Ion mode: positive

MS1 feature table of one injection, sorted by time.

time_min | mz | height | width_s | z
5.20 | 484.324 | 5.1e3 | 3 | -
5.20 | 282.277 | 3.2e3 | 3 | -
5.20 | 334.293 | 3.2e3 | 3 | -
5.21 | 255.010 | 2.7e3 | 38 | -
5.22 | 229.142 | 2.8e3 | 8 | -
5.22 | 217.101 | 2.5e3 | 8 | -
5.22 | 228.267 | 4.3e3 | 3 | -
5.23 | 344.279 | 1.8e4 | 3 | 1
5.23 | 156.040 | 7.4e3 | 163 | -
5.23 | 216.950 | 2.6e3 | 31 | -
5.24 | 232.927 | 7.2e3 | 130 | -
5.24 | 760.580 | 4.4e3 | 13 | -
5.25 | 236.999 | 4.5e3 | 42 | -
5.25 | 126.989 | 4.3e3 | 17 | -
5.25 | 82.014 | 5.1e3 | 132 | -
5.25 | 218.151 | 4.9e3 | 49 | -
5.25 | 278.027 | 2.6e3 | 48 | -
5.25 | 111.009 | 2.4e3 | 101 | -
5.26 | 123.040 | 1.1e4 | 164 | -
5.27 | 229.139 | 2.8e3 | 3 | -
5.27 | 125.087 | 2.6e3 | 4 | -
5.27 | 238.216 | 5.0e3 | 3 | -
5.28 | 462.342 | 1.6e4 | 3 | 1
5.28 | 225.911 | 3.3e3 | 11 | -
5.28 | 260.235 | 2.9e3 | 2 | -
5.28 | 484.323 | 4.2e3 | 3 | -
5.28 | 839.457 | 3.3e3 | 3 | -
5.28 | 168.024 | 3.2e3 | 50 | -
5.29 | 282.903 | 3.4e3 | 8 | -
5.29 | 839.258 | 2.9e3 | 3 | -
5.29 | 839.467 | 2.7e3 | 2 | -
5.29 | 839.660 | 2.6e3 | 3 | -
5.29 | 112.978 | 1.0e4 | 124 | -
5.31 | 139.017 | 4.6e3 | 110 | -
5.32 | 174.127 | 1.2e4 | 3 | 1
5.32 | 301.072 | 2.7e3 | 3 | -
5.32 | 126.993 | 4.0e3 | 7 | -
5.32 | 188.917 | 2.6e3 | 80 | -
5.33 | 280.263 | 1.5e4 | 3 | 1
5.33 | 225.911 | 3.5e3 | 4 | -
5.33 | 249.918 | 2.5e3 | 4 | -
5.33 | 129.978 | 3.3e3 | 65 | -
5.33 | 209.189 | 2.5e3 | 5 | -
5.33 | 298.276 | 2.4e3 | 3 | -
5.34 | 134.116 | 4.5e3 | 101 | -
5.34 | 301.076 | 3.2e3 | 8 | -
5.34 | 257.975 | 2.9e3 | 9 | -
5.34 | 110.008 | 1.4e4 | 89 | -
5.34 | 324.235 | 6.7e3 | 3 | 1
5.34 | 168.028 | 4.0e3 | 2 | -
5.34 | 125.086 | 2.6e3 | 2 | -
5.34 | 217.101 | 2.3e3 | 4 | -
5.35 | 242.282 | 2.3e3 | 7 | -
5.37 | 780.550 | 2.7e3 | 2 | -
5.37 | 786.596 | 2.6e3 | 36 | -
5.37 | 414.755 | 2.4e3 | 12 | -
5.38 | 282.907 | 3.6e3 | 3 | -
5.38 | 257.979 | 2.6e3 | 4 | -
5.39 | 217.101 | 2.5e3 | 3 | -
5.39 | 56.966 | 2.5e3 | 105 | -
5.39 | 761.587 | 2.4e3 | 19 | -
5.39 | 370.356 | 3.9e3 | 20 | -
5.40 | 147.034 | 3.5e3 | 58 | -
5.41 | 453.168 | 6.1e3 | 4 | 1
5.41 | 415.211 | 7.0e3 | 4 | 1
5.41 | 218.151 | 4.5e3 | 29 | -
5.41 | 514.314 | 3.0e3 | 3 | -
5.41 | 786.603 | 2.6e3 | 2 | -
5.41 | 371.263 | 2.4e3 | 25 | -
5.43 | 370.295 | 5.3e3 | 1 | -
5.43 | 257.975 | 2.9e3 | 26 | -
5.44 | 429.368 | 1.8e4 | 3 | 1
5.44 | 346.197 | 1.7e4 | 3 | 1
5.44 | 268.261 | 5.0e3 | 2 | -
5.44 | 217.107 | 2.5e3 | 3 | -
5.44 | 538.202 | 2.7e3 | 2 | -
5.45 | 325.138 | 7.8e3 | 3 | 1
5.45 | 307.127 | 7.3e3 | 3 | -
5.45 | 159.076 | 6.9e3 | 3 | -
5.45 | 482.321 | 5.0e3 | 3 | 1
5.45 | 230.119 | 4.9e3 | 3 | 2
5.45 | 521.219 | 3.8e3 | 2 | 1
5.47 | 236.999 | 4.2e3 | 12 | -
5.47 | 225.911 | 3.7e3 | 4 | -
5.47 | 245.914 | 2.3e3 | 22 | -
5.48 | 337.234 | 3.7e3 | 5 | -
5.49 | 370.294 | 1.7e4 | 3 | -
5.49 | 293.209 | 4.9e3 | 3 | -
5.49 | 168.023 | 3.4e3 | 55 | -
5.49 | 395.325 | 3.4e3 | 4 | -
5.49 | 249.915 | 2.6e3 | 2 | -
5.50 | 468.307 | 4.0e3 | 3 | -
5.50 | 457.231 | 8.5e3 | 3 | 1
5.50 | 229.139 | 3.2e3 | 10 | -
5.51 | 165.045 | 5.1e3 | 55 | -
5.51 | 217.101 | 2.4e3 | 3 | -
5.51 | 151.035 | 7.0e3 | 94 | -
5.51 | 231.907 | 6.5e3 | 47 | -
5.51 | 280.097 | 4.5e3 | 1 | -
5.51 | 100.112 | 4.4e3 | 2 | -
5.51 | 273.955 | 4.4e3 | 10 | -
5.52 | 167.011 | 1.6e4 | 101 | -
5.52 | 539.208 | 6.7e3 | 3 | -
5.52 | 126.989 | 4.5e3 | 21 | -
5.52 | 167.548 | 4.0e3 | 95 | -
5.52 | 96.960 | 2.4e3 | 132 | -
5.52 | 241.976 | 2.4e3 | 5 | -
5.52 | 431.324 | 2.3e3 | 6 | -
5.52 | 272.933 | 8.0e3 | 66 | -
5.53 | 531.266 | 3.4e3 | 3 | -
5.54 | 318.300 | 1.3e4 | 3 | 1
5.54 | 258.278 | 5.8e3 | 3 | -
5.54 | 272.196 | 5.2e3 | 2 | -
5.54 | 301.075 | 3.1e3 | 7 | -
5.56 | 229.139 | 3.3e3 | 4 | -
5.57 | 459.377 | 5.4e3 | 3 | -
5.57 | 786.599 | 3.1e3 | 11 | -
5.59 | 455.384 | 7.6e3 | 3 | 1
5.59 | 703.572 | 3.0e3 | 23 | -
5.59 | 217.101 | 2.5e3 | 3 | -
5.60 | 508.241 | 7.0e3 | 3 | 1
5.61 | 225.908 | 3.8e3 | 2 | -
5.61 | 255.942 | 1.1e4 | 7 | -
5.61 | 382.315 | 9.9e3 | 3 | 1
5.61 | 175.131 | 6.1e3 | 3 | -
5.61 | 103.074 | 2.4e3 | 3 | -
5.62 | 321.130 | 4.1e3 | 3 | -
5.62 | 552.256 | 2.8e3 | 3 | -
5.62 | 375.210 | 2.5e3 | 3 | -
5.62 | 253.629 | 9.6e3 | 4 | 2
5.62 | 104.106 | 9.4e3 | 3 | -
5.62 | 282.277 | 5.9e3 | 3 | -
5.62 | 490.286 | 5.1e3 | 3 | -
5.62 | 149.059 | 4.0e3 | 2 | -
5.62 | 627.533 | 3.7e3 | 66 | -
5.62 | 353.075 | 2.6e3 | 3 | -
5.63 | 282.281 | 6.3e3 | 3 | -
5.63 | 303.194 | 2.7e3 | 3 | -
5.64 | 264.201 | 6.9e3 | 3 | -
5.64 | 319.157 | 3.6e3 | 3 | -
5.64 | 245.189 | 3.1e3 | 3 | -
5.64 | 342.174 | 2.4e3 | 3 | -
5.64 | 396.310 | 4.2e3 | 3 | 1
5.64 | 217.107 | 2.7e3 | 2 | -
5.65 | 761.590 | 2.4e3 | 14 | -
5.65 | 231.907 | 5.7e3 | 39 | -
5.65 | 282.907 | 3.6e3 | 3 | -
5.65 | 447.377 | 2.3e3 | 3 | -
5.66 | 173.929 | 2.5e3 | 42 | -
5.66 | 176.553 | 3.3e3 | 83 | -
5.66 | 603.534 | 3.2e3 | 50 | -
5.66 | 133.065 | 2.4e3 | 3 | -
5.67 | 350.253 | 5.0e3 | 5 | 1
5.67 | 237.002 | 3.9e3 | 4 | -
5.67 | 384.298 | 2.8e3 | 3 | -
5.68 | 266.641 | 4.1e3 | 3 | -
5.68 | 384.291 | 2.8e3 | 3 | -
5.68 | 494.323 | 1.5e4 | 4 | 1
5.68 | 229.139 | 3.5e3 | 11 | -
5.68 | 325.199 | 2.5e3 | 4 | -
5.68 | 788.618 | 2.5e3 | 22 | -
5.68 | 542.324 | 2.4e3 | 3 | -
5.69 | 217.101 | 2.5e3 | 3 | -
5.70 | 255.942 | 1.1e4 | 28 | -
5.70 | 316.319 | 4.3e3 | 3 | 1
5.70 | 149.081 | 2.4e3 | 4 | -
5.70 | 241.175 | 3.3e3 | 4 | -
5.70 | 249.915 | 2.4e3 | 11 | -
5.71 | 301.076 | 2.9e3 | 4 | -
5.72 | 236.999 | 3.9e3 | 13 | -
5.72 | 290.945 | 3.0e3 | 40 | -
5.72 | 266.280 | 2.8e3 | 3 | -
5.73 | 322.270 | 1.2e4 | 3 | 1
5.73 | 252.269 | 7.8e3 | 3 | 1
5.73 | 264.268 | 5.3e3 | 3 | -
5.73 | 256.954 | 3.1e3 | 51 | -
5.73 | 284.292 | 9.7e3 | 3 | 1
5.74 | 149.059 | 6.9e3 | 3 | -
5.74 | 217.104 | 2.7e3 | 3 | -
5.75 | 239.966 | 7.8e3 | 79 | -
5.75 | 216.950 | 2.7e3 | 33 | -
5.76 | 445.339 | 4.9e3 | 4 | 1
5.76 | 358.165 | 2.9e3 | 3 | -
5.76 | 790.556 | 2.9e3 | 54 | -
5.76 | 255.010 | 2.5e3 | 6 | -
5.76 | 437.197 | 2.5e3 | 3 | -
5.77 | 416.338 | 8.6e3 | 4 | 1
5.77 | 447.181 | 2.7e3 | 3 | -
5.77 | 452.277 | 1.8e4 | 3 | 1
5.77 | 245.615 | 2.7e3 | 3 | -
5.78 | 325.197 | 4.5e3 | 3 | -
5.78 | 273.955 | 2.6e3 | 2 | -
5.79 | 242.282 | 6.5e3 | 3 | -
5.79 | 374.327 | 3.8e3 | 2 | -
5.79 | 273.951 | 2.3e3 | 3 | -
5.80 | 578.276 | 8.1e3 | 4 | 1
5.80 | 225.911 | 3.9e3 | 12 | -
5.80 | 258.650 | 3.2e3 | 4 | -
5.80 | 595.268 | 2.4e3 | 4 | -
5.80 | 516.306 | 1.6e4 | 4 | 1
5.80 | 308.613 | 5.2e3 | 5 | -
5.80 | 494.554 | 3.3e3 | 2 | -
5.82 | 256.951 | 2.9e3 | 2 | -
5.82 | 249.915 | 2.5e3 | 4 | -
5.83 | 258.278 | 1.2e4 | 3 | 1
5.83 | 304.301 | 1.1e4 | 3 | -
5.83 | 361.275 | 2.4e3 | 6 | 1
5.83 | 305.301 | 2.4e3 | 3 | -
5.83 | 344.874 | 2.4e3 | 28 | -
5.83 | 482.323 | 2.7e3 | 5 | -
5.83 | 361.270 | 2.6e3 | 4 | 1
5.84 | 277.236 | 7.4e3 | 3 | 1
5.84 | 322.293 | 4.1e3 | 2 | -
5.85 | 321.263 | 1.8e4 | 3 | -
5.85 | 265.216 | 8.5e3 | 2 | -
5.85 | 325.197 | 5.1e3 | 3 | -
5.85 | 366.320 | 3.3e3 | 3 | -
5.85 | 217.104 | 3.1e3 | 3 | -
5.86 | 511.156 | 1.4e4 | 4 | 1
5.86 | 527.131 | 8.5e3 | 3 | 1
5.86 | 387.269 | 3.2e3 | 3 | -
5.87 | 73.531 | 3.9e3 | 166 | -
5.87 | 330.302 | 3.3e3 | 3 | -
5.88 | 478.292 | 1.2e4 | 3 | 1
5.88 | 337.274 | 5.6e3 | 3 | 1
5.88 | 355.208 | 2.8e3 | 3 | -
5.88 | 330.296 | 2.7e3 | 2 | -
5.88 | 302.305 | 8.9e3 | 3 | 1
5.89 | 415.352 | 1.9e4 | 3 | 1
5.89 | 603.534 | 3.1e3 | 28 | -
5.90 | 344.312 | 4.0e3 | 3 | -
5.90 | 371.260 | 3.4e3 | 3 | -
5.90 | 200.201 | 2.4e3 | 3 | -
5.90 | 502.292 | 9.9e3 | 3 | 1
5.90 | 361.275 | 3.4e3 | 3 | -
5.90 | 604.289 | 2.8e3 | 3 | -
5.90 | 568.336 | 2.8e3 | 3 | -
5.90 | 257.975 | 2.5e3 | 15 | -
5.91 | 279.647 | 1.6e4 | 3 | -
5.91 | 542.320 | 6.6e3 | 3 | 1
5.91 | 225.911 | 4.4e3 | 9 | -
5.91 | 568.342 | 2.7e3 | 3 | -
5.92 | 282.903 | 3.4e3 | 3 | -
5.92 | 229.139 | 3.3e3 | 6 | -
5.92 | 544.339 | 1.3e4 | 3 | 1
5.92 | 291.196 | 7.4e3 | 2 | -
5.92 | 291.646 | 4.4e3 | 3 | -
5.93 | 125.083 | 3.4e3 | 29 | -
5.93 | 442.349 | 5.5e3 | 4 | -
5.94 | 442.355 | 5.7e3 | 3 | -
5.95 | 61.007 | 7.1e3 | 142 | -
5.96 | 260.638 | 5.4e3 | 3 | -
5.96 | 282.907 | 3.3e3 | 5 | -
5.96 | 526.293 | 1.5e4 | 3 | 1
5.97 | 282.903 | 3.2e3 | 3 | -
5.97 | 217.104 | 3.1e3 | 4 | -
5.98 | 303.647 | 9.9e3 | 3 | 2
5.98 | 304.146 | 2.9e3 | 3 | -
5.99 | 500.276 | 1.2e4 | 4 | 1
5.99 | 590.318 | 3.7e3 | 4 | 1
5.99 | 473.197 | 1.8e4 | 3 | 1
5.99 | 258.623 | 1.5e4 | 3 | 2
5.99 | 500.272 | 1.3e4 | 3 | 1
5.99 | 516.238 | 1.1e4 | 3 | 1
5.99 | 337.271 | 8.3e3 | 3 | 1
5.99 | 497.197 | 5.9e3 | 3 | 1
5.99 | 479.187 | 5.7e3 | 4 | -
5.99 | 455.185 | 4.4e3 | 3 | -
5.99 | 603.291 | 3.9e3 | 4 | -
5.99 | 540.236 | 3.6e3 | 3 | -
5.99 | 361.272 | 3.0e3 | 4 | 1
5.99 | 659.244 | 2.9e3 | 4 | -
5.99 | 250.634 | 2.6e3 | 2 | -
6.00 | 524.276 | 4.4e3 | 3 | 1
6.01 | 198.940 | 1.2e4 | 10 | 1
6.01 | 318.879 | 1.1e4 | 2 | -
6.01 | 101.950 | 9.5e3 | 1 | -
6.01 | 319.194 | 5.0e3 | 3 | -
6.01 | 273.955 | 4.3e3 | 14 | -
6.01 | 77.037 | 3.0e3 | 3 | -
6.02 | 566.323 | 1.6e4 | 2 | 1
6.02 | 457.399 | 1.5e4 | 3 | 1
6.02 | 330.124 | 4.8e3 | 3 | -
6.02 | 588.315 | 3.3e3 | 3 | 1
6.02 | 281.642 | 2.5e3 | 2 | -
6.02 | 321.622 | 1.5e4 | 3 | 2
6.02 | 271.656 | 1.2e4 | 2 | 1
6.02 | 621.282 | 8.4e3 | 4 | 1
6.02 | 314.304 | 6.5e3 | 3 | 1
6.02 | 539.315 | 5.9e3 | 2 | 2
6.02 | 313.635 | 5.9e3 | 4 | 2
6.02 | 628.290 | 4.9e3 | 3 | 1
6.02 | 558.291 | 4.6e3 | 3 | 1
6.02 | 483.245 | 4.4e3 | 3 | -
6.02 | 327.075 | 4.1e3 | 4 | -
6.02 | 431.314 | 3.1e3 | 3 | -
6.02 | 283.657 | 3.0e3 | 3 | -
6.02 | 333.622 | 2.9e3 | 4 | -
6.02 | 627.296 | 2.9e3 | 3 | -
6.04 | 436.282 | 5.5e3 | 5 | -
6.06 | 464.305 | 1.3e4 | 3 | 1
6.06 | 225.908 | 3.9e3 | 3 | -
6.06 | 289.153 | 2.5e3 | 2 | -
6.07 | 198.937 | 4.6e3 | 3 | -
6.07 | 337.105 | 4.3e3 | 16 | 1
6.07 | 761.587 | 2.6e3 | 26 | -
6.08 | 126.989 | 4.1e3 | 23 | -
6.09 | 399.769 | 2.7e3 | 103 | 2
6.09 | 229.142 | 3.1e3 | 4 | -
6.10 | 330.335 | 1.4e4 | 3 | 1
6.10 | 236.999 | 3.7e3 | 62 | -
6.10 | 229.139 | 3.4e3 | 16 | -
6.10 | 282.903 | 3.3e3 | 9 | -
6.10 | 173.929 | 2.3e3 | 51 | -
6.10 | 386.325 | 7.2e3 | 3 | 1
6.10 | 218.151 | 3.9e3 | 23 | -
6.10 | 466.296 | 2.8e3 | 2 | -
6.11 | 448.341 | 1.4e4 | 3 | 1
6.11 | 414.758 | 2.5e3 | 6 | -
6.12 | 235.169 | 8.3e3 | 3 | 1
6.12 | 282.907 | 3.2e3 | 2 | -
6.12 | 332.330 | 2.4e3 | 3 | -
6.13 | 528.307 | 4.8e3 | 3 | 1
6.13 | 437.191 | 2.9e3 | 13 | -
6.13 | 332.337 | 2.3e3 | 2 | -
6.13 | 508.338 | 1.4e4 | 3 | 1
6.13 | 273.646 | 3.8e3 | 3 | -
6.13 | 413.272 | 2.5e3 | 6 | -
6.14 | 454.292 | 1.7e4 | 3 | 1
6.14 | 246.623 | 5.8e3 | 3 | -
6.14 | 452.276 | 4.8e3 | 3 | -
6.14 | 492.243 | 2.7e3 | 3 | -
6.14 | 790.559 | 2.5e3 | 19 | -
6.15 | 313.272 | 1.4e4 | 3 | 1
6.15 | 570.355 | 1.3e4 | 3 | 1
6.15 | 304.653 | 4.5e3 | 3 | 2
6.15 | 319.222 | 2.4e3 | 4 | -
6.15 | 286.310 | 3.6e3 | 3 | -
6.15 | 546.355 | 3.2e3 | 3 | -
6.16 | 476.278 | 2.9e3 | 3 | -
6.16 | 462.297 | 9.2e3 | 3 | 1
6.16 | 370.354 | 8.0e3 | 58 | -
6.16 | 280.232 | 6.0e3 | 3 | -
6.16 | 317.181 | 3.2e3 | 5 | -
6.16 | 564.312 | 2.6e3 | 3 | 1
6.17 | 496.567 | 1.9e4 | 2 | -
6.17 | 580.292 | 1.8e4 | 3 | 1
6.17 | 268.147 | 1.7e4 | 3 | -
6.17 | 184.072 | 1.1e4 | 2 | -
6.17 | 309.621 | 1.0e4 | 3 | 2
6.17 | 597.281 | 6.0e3 | 3 | 1
6.17 | 240.099 | 5.8e3 | 4 | -
6.17 | 268.656 | 4.9e3 | 3 | -
6.17 | 336.219 | 4.5e3 | 3 | -
6.17 | 301.634 | 4.2e3 | 2 | 2
6.17 | 534.296 | 3.4e3 | 3 | 1
6.17 | 515.314 | 2.9e3 | 2 | 2
6.17 | 335.189 | 4.2e3 | 4 | -
6.17 | 318.621 | 2.3e3 | 3 | -
6.18 | 340.319 | 1.2e4 | 3 | 1
6.18 | 301.075 | 3.6e3 | 46 | -
6.18 | 291.230 | 1.1e4 | 3 | 1
6.18 | 620.435 | 2.6e3 | 8 | -
6.19 | 605.549 | 5.5e3 | 101 | -
6.20 | 255.942 | 9.7e3 | 7 | -
6.20 | 272.933 | 6.6e3 | 6 | -
6.20 | 185.114 | 6.0e3 | 106 | -
6.20 | 536.237 | 3.8e3 | 3 | 1
6.20 | 414.754 | 2.4e3 | 25 | 2
6.21 | 125.084 | 3.9e3 | 20 | -
6.21 | 282.907 | 3.3e3 | 3 | -
6.22 | 758.567 | 4.7e3 | 108 | -
6.22 | 256.954 | 2.8e3 | 12 | -
6.22 | 337.272 | 2.7e3 | 3 | -
6.22 | 184.002 | 9.4e3 | 6 | -
6.22 | 134.115 | 3.8e3 | 1 | -
6.22 | 790.552 | 2.4e3 | 8 | -
6.23 | 225.908 | 4.7e3 | 2 | -
6.23 | 761.578 | 2.8e3 | 2 | -
6.23 | 413.264 | 2.6e3 | 5 | -
6.23 | 332.329 | 6.1e3 | 3 | 1
6.23 | 225.911 | 4.8e3 | 18 | -
6.23 | 282.903 | 3.3e3 | 3 | -
6.24 | 359.188 | 7.0e3 | 3 | 1
6.24 | 285.221 | 6.2e3 | 2 | 1
6.24 | 341.179 | 3.2e3 | 3 | 1
6.24 | 434.258 | 1.3e4 | 3 | -
6.24 | 504.307 | 6.5e3 | 3 | 1
6.24 | 203.618 | 4.6e3 | 3 | 2
6.24 | 343.223 | 3.1e3 | 2 | 1
6.25 | 479.938 | 1.1e4 | 2 | -
6.25 | 796.539 | 1.0e4 | 3 | 1
6.25 | 225.646 | 4.5e3 | 3 | -
6.25 | 477.313 | 4.2e3 | 2 | -
6.25 | 801.498 | 3.1e3 | 3 | -
6.25 | 390.196 | 2.9e3 | 3 | 1
6.25 | 325.225 | 5.1e3 | 3 | -
6.25 | 435.283 | 4.4e3 | 20 | -
6.26 | 757.470 | 1.4e4 | 3 | -
6.26 | 217.104 | 3.2e3 | 4 | -
